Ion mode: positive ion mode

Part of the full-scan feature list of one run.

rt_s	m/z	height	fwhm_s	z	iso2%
477	102.013	9.1e0	3	-	-
478	141.961	4.5e1	18	-	-
478	158.007	2.2e1	4	-	-
478	115.968	1.8e1	10	-	-
479	100.509	1.9e1	11	-	-
479	158.004	1.8e1	6	-	-
480	176.974	6.1e0	4	-	-
481	159.964	1.4e1	5	-	-
482	138.979	7.4e0	6	-	-
482	393.114	5.3e0	4	-	-
483	143.963	1.7e1	6	-	-
483	110.519	7.1e0	9	-	-
483	116.980	5.1e0	4	-	-
484	159.968	1.4e1	4	-	-
484	241.890	2.1e1	5	-	-
484	117.937	1.0e1	3	-	-
485	154.990	1.8e1	4	-	-
485	141.959	4.3e1	6	-	-
486	142.968	8.1e0	2	-	-
487	143.959	1.4e1	4	-	-
487	569.159	1.3e1	3	-	-
487	117.954	1.1e1	4	-	-
487	140.953	7.6e0	5	-	-
487	102.030	6.1e0	6	-	-
487	167.979	6.1e0	3	-	-
487	171.150	4.1e0	6	-	-
488	110.021	2.4e1	4	-	-
488	417.264	7.1e0	5	-	-
488	309.207	6.1e0	3	-	-
488	139.988	1.7e1	7	-	-
488	112.517	9.1e0	4	-	-
489	171.996	1.6e1	4	-	-
489	113.013	7.2e0	4	-	-
489	187.944	6.5e0	4	-	-
489	114.074	8.8e0	3	-	-
489	125.981	6.1e0	4	-	-
490	142.961	6.1e0	4	-	-
491	117.939	8.1e0	4	-	-
492	241.888	1.5e1	6	-	-
492	184.983	1.8e1	4	-	-
